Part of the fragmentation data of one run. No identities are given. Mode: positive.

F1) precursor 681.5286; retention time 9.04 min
197.0806 9
198.0874 7
257.1003 39
258.1002 8
323.2534 7
439.3041 27
453.3211 14
467.3328 9
481.3512 8
551.3913 100
552.3943 38
553.4044 7
663.5199 8
681.5276 53

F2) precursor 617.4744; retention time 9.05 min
386.3010 1
393.9663 1
475.9967 1
477.9834 1
540.0052 4
558.0116 1
614.5067 2
615.5127 1
617.4761 100

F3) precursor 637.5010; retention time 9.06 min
169.0507 17
184.0717 13
213.0746 100
323.2552 17
395.2759 78
396.2792 18
409.2929 14
423.3047 13
437.3228 12
465.3528 19
535.3950 46
536.4022 14
619.4906 18
637.5016 55

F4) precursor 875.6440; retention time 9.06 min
103.0440 1
133.0911 1
147.0709 1
193.0926 1
345.2340 1
359.2947 1
362.2582 1
405.2671 1
518.2893 1
841.6281 1
842.6277 1
873.6348 1
873.6934 1
875.6442 100

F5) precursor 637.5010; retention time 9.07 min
153.0554 10
169.0495 15
184.0727 15
197.0793 11
213.0743 100
323.2550 15
395.2752 79
396.2798 16
409.2914 14
423.3074 12
437.3232 12
465.3540 20
619.4911 17
637.4998 41

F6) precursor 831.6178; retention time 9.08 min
146.9855 1
151.1134 1
191.0933 1
228.1934 1
229.1505 1
293.2178 1
313.2650 1
343.2438 1
349.2407 1
355.4210 1
474.2647 1
533.3747 1
829.5601 1
831.6185 100

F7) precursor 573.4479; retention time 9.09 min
317.2061 1
573.4478 100

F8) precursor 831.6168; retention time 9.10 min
131.0775 1
133.0905 1
137.0997 1
177.0900 1
184.0771 1
191.1061 1
350.2046 1
361.2516 1
505.3494 1
797.6127 1
798.6149 1
829.5732 1
829.6527 1
831.6194 100

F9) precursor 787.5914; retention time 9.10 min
184.0748 20
185.0808 2
191.0944 1
603.5344 2
604.5305 1
787.5920 100

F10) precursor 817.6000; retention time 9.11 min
110.1106 2
113.1048 2
135.1197 3
173.1185 2
184.0772 4
187.1501 2
229.1465 2
243.2123 2
505.3444 2
507.3656 3
606.4644 2
645.4704 2
815.5823 4
817.6030 100

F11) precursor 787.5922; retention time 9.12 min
184.0753 16
185.0802 1
601.5170 1
603.5333 2
604.5424 1
753.5934 1
787.5913 100

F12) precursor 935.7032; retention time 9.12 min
109.1094 2
131.0741 2
151.1152 2
175.0949 2
261.2200 2
277.2138 4
283.2046 2
351.2562 3
439.3129 2
545.3909 3
931.7065 2
932.7562 2
933.2576 2
935.7018 100

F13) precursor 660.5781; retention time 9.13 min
185.1219 9
199.1335 10
207.1003 5
239.1258 5
263.2370 8
307.2625 23
324.2602 4
395.2718 5
487.3265 5
488.3284 6
489.3471 9
575.4529 5
657.5292 100
658.5281 72

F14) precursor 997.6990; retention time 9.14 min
317.2077 27
335.2198 47
597.3755 33
669.3976 45
725.4882 24
739.4778 27
821.5157 68
822.5244 45
891.5992 40
892.6083 22
909.6080 100
910.6149 52
911.6110 27
997.6981 41

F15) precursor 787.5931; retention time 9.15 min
109.1069 2
184.0758 40
185.0775 6
263.2417 2
361.2488 2
363.2472 2
601.5219 3
603.5308 5
604.5377 3
753.5888 5
754.5984 4
785.5645 3
787.5925 100

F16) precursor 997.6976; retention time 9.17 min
335.2177 59
597.3734 34
669.3987 54
693.3968 36
739.4776 33
757.4778 35
781.4891 100
782.4938 48
821.5176 65
891.5954 41
909.6112 99
910.6086 60
911.6187 38
997.6990 70

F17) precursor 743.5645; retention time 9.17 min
184.0753 6
355.2419 1
361.2583 1
399.2723 1
601.5181 2
602.5323 1
603.5389 2
604.5385 1
709.5541 2
710.5714 1
741.5062 1
743.5647 100

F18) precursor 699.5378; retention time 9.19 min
147.1209 1
184.0726 1
228.2063 1
531.3461 1
699.5374 100

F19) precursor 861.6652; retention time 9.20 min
121.0971 1
133.0935 2
135.1203 1
177.1129 2
277.2169 1
283.0239 2
545.3879 1
577.5264 1
603.5333 3
604.5397 1
687.4706 1
701.5095 1
859.5955 2
861.6651 100

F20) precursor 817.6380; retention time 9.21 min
133.0905 1
177.1177 1
277.2181 1
815.5756 1
817.6371 100

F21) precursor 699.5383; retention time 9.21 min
184.0767 2
228.2038 1
277.2156 1
355.2518 1
356.2491 1
389.2792 1
399.2704 1
665.5291 3
666.5486 1
699.5398 100

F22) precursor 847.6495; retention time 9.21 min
131.0789 1
253.1699 1
277.1781 1
546.3936 1
677.4532 1
798.5997 1
843.5722 1
845.6006 1
847.6492 100

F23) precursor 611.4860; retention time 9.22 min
275.1111 36
296.3285 6
317.2095 4
352.3897 5
443.2957 100
444.2996 22
445.3058 7
608.6706 43
609.6722 25
611.4852 86

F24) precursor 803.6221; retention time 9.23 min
109.1070 1
131.0767 1
277.2153 1
294.2132 1
505.3534 1
801.5969 1
803.6223 100

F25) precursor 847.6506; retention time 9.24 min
133.1057 4
134.0997 2
176.1529 2
215.1766 2
231.0889 2
339.2796 2
371.2200 2
459.3138 2
548.3334 2
704.4732 2
778.5732 3
843.6256 3
845.6312 7
847.6503 100

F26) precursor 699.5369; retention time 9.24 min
124.9790 4
173.1214 6
184.0710 4
197.0900 4
337.2654 4
355.2396 3
423.2897 3
437.3351 5
473.3603 3
631.4882 4
665.5285 21
666.5398 7
697.5315 4
699.5338 100

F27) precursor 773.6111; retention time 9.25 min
133.0904 1
184.0757 2
773.6109 100

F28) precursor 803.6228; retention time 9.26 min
184.0777 1
276.2637 1
801.6019 1
803.6225 100

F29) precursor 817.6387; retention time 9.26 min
133.0927 2
135.1232 3
147.1214 2
151.1160 1
161.1319 2
184.0740 3
193.1220 2
229.1470 1
245.1905 1
259.2006 1
383.2488 2
505.3414 1
815.5687 5
817.6391 100

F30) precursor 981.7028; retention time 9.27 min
317.2032 27
319.2301 23
669.4640 49
741.4968 57
753.5038 23
765.4940 33
781.5186 32
835.5858 25
853.5814 48
854.5742 27
875.5983 27
893.6082 100
894.6075 61
981.7068 57

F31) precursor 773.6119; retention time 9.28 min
133.0898 1
177.1123 1
184.0744 1
416.2564 1
773.6122 100

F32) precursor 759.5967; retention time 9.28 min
184.0768 2
276.2681 4
277.2700 1
300.2861 1
757.5709 1
759.5962 100

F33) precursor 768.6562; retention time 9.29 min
133.0895 100
177.1143 81
178.1177 10
184.0744 54
221.1394 23
236.1463 9
327.1928 12
371.2256 15
415.2541 94
416.2568 23
474.3751 14
734.5970 10
750.5834 13
768.6550 35

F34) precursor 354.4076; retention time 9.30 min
312.3611 1
352.3554 1
354.4083 100

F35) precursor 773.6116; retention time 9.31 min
133.0892 2
184.0738 7
185.9891 1
377.3202 1
416.2534 1
433.3050 2
615.4385 1
617.4172 1
771.5310 1
771.6061 1
773.6121 100

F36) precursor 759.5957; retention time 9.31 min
184.0749 2
276.2692 1
757.5845 1
759.5962 100

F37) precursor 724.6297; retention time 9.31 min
133.0894 74
177.1145 48
178.1169 5
221.1401 13
239.1512 5
265.1670 5
283.1741 12
327.2012 8
371.2267 100
372.2294 20
724.6300 18

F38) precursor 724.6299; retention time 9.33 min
119.0894 4
133.0893 81
134.0936 5
177.1150 62
178.1166 6
221.1389 16
283.1774 11
327.2026 11
337.2705 6
371.2267 100
372.2302 17
724.6293 22

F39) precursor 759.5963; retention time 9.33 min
115.0746 1
121.1071 1
133.1072 1
151.1516 1
184.0768 5
225.1099 1
276.2693 1
300.2860 1
447.2767 1
498.3763 1
617.5507 1
671.4040 1
757.5809 5
759.5952 100

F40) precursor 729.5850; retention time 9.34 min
184.0762 1
337.2725 1
729.5848 100

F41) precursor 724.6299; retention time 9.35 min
133.0895 100
177.1142 62
195.1251 6
221.1412 15
239.1482 9
265.1641 6
283.1770 12
327.2009 20
337.2735 9
339.2865 5
371.2270 100
372.2315 13
373.2328 5
724.6348 28

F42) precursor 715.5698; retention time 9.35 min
277.2160 1
423.2686 1
713.5419 1
715.5703 100

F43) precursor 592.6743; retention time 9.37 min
284.3330 1
309.3264 1
310.3092 3
311.3134 1
327.3386 1
340.3926 1
356.3867 1
590.6569 3
592.6741 100

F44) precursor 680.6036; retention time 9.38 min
133.0894 56
177.1143 36
221.1392 8
239.1522 9
283.1758 11
327.2009 100
328.2025 13
680.6010 17

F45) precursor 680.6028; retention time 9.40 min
133.0898 59
177.1145 33
221.1390 11
239.1488 11
283.1749 10
327.2013 100
328.2037 15
680.6020 14

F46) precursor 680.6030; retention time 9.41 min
133.0890 71
177.1145 37
178.1177 6
221.1398 9
239.1509 8
283.1760 18
327.2014 100
328.2055 15
680.6049 18

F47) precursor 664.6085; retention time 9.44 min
133.0895 26
134.0956 6
151.1002 4
177.1140 17
195.1247 14
207.1286 5
239.1527 13
241.2149 13
242.2151 5
283.1754 100
284.1818 11
662.7216 9
664.6046 65

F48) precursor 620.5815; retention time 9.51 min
133.0894 45
177.1146 17
195.1251 18
239.1501 100
241.2165 25
393.9694 29
413.9759 17
415.9726 20
475.9915 30
477.9903 33
491.3682 19
540.0070 93
558.0168 32
620.5821 39

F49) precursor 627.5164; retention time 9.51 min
624.0359 1
625.5007 16
627.5161 100

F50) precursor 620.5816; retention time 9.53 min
133.0898 32
177.1145 16
195.1240 7
239.1495 100
240.1541 12
241.2157 26
393.9709 17
413.9808 7
455.9851 10
475.9929 15
477.9895 20
540.0043 59
558.0160 15
620.5840 55

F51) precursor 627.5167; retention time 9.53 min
625.5021 66
627.5161 100

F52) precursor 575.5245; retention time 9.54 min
133.0895 62
151.0987 16
177.1145 22
195.1238 26
239.1492 100
240.1555 10
326.3743 6
573.4481 9

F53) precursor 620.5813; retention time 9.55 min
133.0894 28
177.1130 12
195.1233 9
239.1499 100
240.1518 11
241.2169 14
393.9697 15
415.9709 7
455.9834 7
475.9924 8
477.9876 14
540.0052 45
558.0178 17
620.5815 39

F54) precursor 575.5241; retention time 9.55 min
133.0901 62
134.0925 6
151.0978 8
177.1134 18
178.1161 6
195.1230 30
239.1507 100
240.1517 16
241.2056 6
270.3132 12
271.3183 4
326.3710 6
572.4971 7
573.4532 8

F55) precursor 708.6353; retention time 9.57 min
132.1081 9
133.0897 100
135.1081 8
175.0996 9
177.1134 55
184.0755 27
195.1185 10
221.1398 20
239.1499 23
495.2557 12
543.3475 11
551.3273 11
607.3914 14
708.6289 11

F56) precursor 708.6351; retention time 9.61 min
133.0891 100
134.0902 13
135.1086 16
175.0951 14
177.1139 49
184.0719 26
195.1232 9
221.1395 42
239.1541 22
495.2784 10
607.3726 15
607.4156 9
608.3755 8
708.6429 15

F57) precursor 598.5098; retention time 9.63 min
357.3936 2
385.2909 32
386.2955 11
429.3163 6
430.3219 2
594.6832 2
595.4972 3
595.6869 4
596.6840 2
598.5089 100

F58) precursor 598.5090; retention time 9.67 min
311.2919 4
385.2918 96
386.2962 29
429.3146 4
595.6835 5
598.5074 100

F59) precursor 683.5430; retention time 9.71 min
130.0891 1
191.1085 2
210.9837 1
256.2352 1
279.2262 1
285.0911 1
291.1329 1
314.3454 1
409.3064 1
412.3535 1
643.3885 2
680.7374 1
681.7487 1
683.5443 100

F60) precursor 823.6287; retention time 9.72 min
113.0861 1
161.1440 2
163.1542 1
185.1021 1
220.1311 1
249.0831 1
269.2538 3
270.2567 2
307.2745 2
308.2563 4
467.3606 1
593.4170 1
809.5944 1
823.6294 100

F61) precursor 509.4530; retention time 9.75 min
341.2650 2
509.4540 100

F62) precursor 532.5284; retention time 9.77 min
133.0909 11
151.0998 100
152.1008 6
282.3181 6
284.3324 35
530.5690 5

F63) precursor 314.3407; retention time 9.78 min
100.1164 7
114.1374 6
170.1898 4
179.0731 4
184.2093 6
212.2348 8
226.2546 18
227.2514 6
244.2622 12
268.2823 5
282.3150 100
283.3187 31
314.3372 19

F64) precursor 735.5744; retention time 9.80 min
184.0748 3
237.1463 1
269.2444 2
270.2505 1
307.2665 1
308.2620 1
498.3799 1
503.3564 1
732.5594 1
735.5745 100

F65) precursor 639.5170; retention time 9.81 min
133.0903 4
213.0788 4
221.1842 5
221.9746 4
255.2246 4
309.3267 4
310.3102 6
352.3932 4
356.3947 5
534.5955 4
547.4009 4
636.7013 17
637.7069 15
639.5189 100

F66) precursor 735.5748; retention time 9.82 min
184.0745 2
185.0759 1
269.2477 2
270.2491 1
307.2629 2
308.2649 1
309.2711 1
463.3379 1
735.5751 100

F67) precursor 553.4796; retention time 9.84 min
267.2670 5
268.2720 3
296.3336 11
297.2406 3
297.3390 3
341.2670 15
342.2713 6
356.3899 5
357.3907 3
534.6027 3
550.5922 30
551.4742 5
551.6009 21
553.4786 100

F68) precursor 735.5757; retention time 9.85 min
118.1059 3
127.0361 3
169.0614 3
184.0770 16
269.2464 57
270.2561 9
308.2669 3
370.3732 3
407.2730 3
463.3259 4
467.5028 3
474.3909 6
503.3730 8
735.5799 100

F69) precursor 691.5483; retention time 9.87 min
269.2431 2
270.2460 1
523.3606 1
691.5487 100

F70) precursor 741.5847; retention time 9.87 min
161.0962 1
184.0771 2
214.0762 1
269.2481 2
270.2498 2
272.1181 1
285.1745 1
337.1803 1
433.2732 1
433.3102 2
497.2947 2
603.5508 1
658.4710 1
741.5847 100

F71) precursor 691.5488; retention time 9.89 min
269.2473 3
308.2717 1
691.5485 100

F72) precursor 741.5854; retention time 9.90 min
247.1297 2
270.2501 2
335.2232 2
431.2953 2
433.3075 4
497.2852 3
498.2781 2
603.5347 2
617.4130 2
655.4290 2
656.4284 2
701.4296 6
702.4442 2
741.5871 100

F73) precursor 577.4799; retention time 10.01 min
226.1322 1
239.2408 1
268.2946 1
270.3174 2
282.3225 2
296.3355 2
300.3239 5
323.2023 1
326.3737 2
340.3908 2
352.3962 1
409.3008 1
562.6542 1
577.4777 100

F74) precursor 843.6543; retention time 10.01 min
283.2624 5
284.2654 3
285.2713 1
416.3673 1
501.3784 1
797.5731 1
841.6614 1
843.6540 100

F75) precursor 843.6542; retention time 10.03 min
283.2634 4
284.2654 3
285.2651 1
502.3387 1
841.6276 1
843.6555 100

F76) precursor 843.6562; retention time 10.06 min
235.1244 3
281.2485 4
283.2486 3
283.2717 3
331.2230 3
334.2263 3
362.1852 4
502.3470 3
841.4878 4
843.6528 100

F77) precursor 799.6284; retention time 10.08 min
283.2646 2
284.2658 2
799.6270 100

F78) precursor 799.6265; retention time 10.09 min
283.2646 1
284.2644 2
799.6270 100

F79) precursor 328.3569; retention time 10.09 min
100.1164 5
114.1283 4
116.1059 5
128.1488 5
174.1900 5
240.2624 6
258.2706 4
268.3030 8
269.3072 6
282.3157 100
283.3177 37
326.3698 14

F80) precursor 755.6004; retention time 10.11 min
184.0785 2
283.2619 2
284.2667 1
497.2777 1
755.6011 100

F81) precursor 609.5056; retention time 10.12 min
267.2644 1
268.2754 1
296.3289 2
297.3306 1
300.3230 1
352.3923 3
441.3171 1
590.6505 1
606.5161 1
606.6539 20
607.6603 16
609.5060 100

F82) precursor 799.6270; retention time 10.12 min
184.0745 5
283.2464 4
284.2594 2
285.2795 3
293.2166 2
331.1852 2
369.2812 2
483.3749 2
497.2703 2
713.5081 3
795.5231 2
796.4830 2
797.6247 4
799.6270 100

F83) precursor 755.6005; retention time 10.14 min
184.0792 1
283.2637 2
284.2674 2
755.6011 100

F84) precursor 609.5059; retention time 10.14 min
267.2724 3
296.3310 3
352.3893 5
590.6524 2
591.6862 2
606.5156 3
606.6545 49
607.6567 31
609.5065 100

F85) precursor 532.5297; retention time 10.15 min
134.0460 14
135.0952 21
163.0461 20
221.1277 14
256.2928 15
281.2944 18
282.3137 55
284.3293 100
285.3279 18
340.3958 15
381.7627 16
495.2699 16

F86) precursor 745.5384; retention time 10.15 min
184.0778 10
283.2630 10
317.2068 10
335.2202 17
433.3067 100
434.3074 31
492.3159 20
505.3240 10
524.3209 9
616.4482 22
657.4453 14
658.4556 15
741.5826 9
743.5975 10

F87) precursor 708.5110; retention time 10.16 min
439.2022 15
440.2067 5
495.2645 87
496.2679 26
497.2717 5
551.3275 100
552.3312 36
553.3340 7
607.3903 83
608.3940 34
609.3976 7
663.4523 49
664.4579 22
665.4604 6

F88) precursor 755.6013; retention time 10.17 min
184.0745 1
283.2637 2
284.2640 2
285.2708 1
495.2544 1
551.3293 1
685.4393 2
686.4409 1
753.5812 1
755.6010 100

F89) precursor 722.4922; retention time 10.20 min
439.2034 9
495.2650 48
496.2653 16
551.3260 41
552.3320 16
607.3917 31
608.3919 9
663.4499 17
664.4589 8
685.4360 100
686.4383 7

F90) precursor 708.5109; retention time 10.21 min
283.2632 18
439.2012 15
495.2641 80
496.2657 26
497.2707 5
551.3278 100
552.3310 33
553.3340 5
607.3885 87
608.3941 33
609.3974 8
663.4522 47
664.4565 21
665.4605 5

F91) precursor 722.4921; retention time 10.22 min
439.2016 10
495.2644 40
496.2665 12
551.3268 37
552.3287 14
607.3890 30
608.3933 10
663.4513 13
664.4516 5
685.4346 100
686.4399 7

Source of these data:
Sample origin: Trachymyrmex septentrionalis
Acquired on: impact
Study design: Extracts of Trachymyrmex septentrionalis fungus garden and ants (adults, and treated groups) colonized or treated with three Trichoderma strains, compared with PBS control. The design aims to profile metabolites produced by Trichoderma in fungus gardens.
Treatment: Trichoderma sp. JKS1921
Extract: dichloromethane-methanol 2:1
Data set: Trachymyrmex septentrionalis fungus garden colonized with Trichoderma sp JKS1879 JKS1921 and JKS1884
Repository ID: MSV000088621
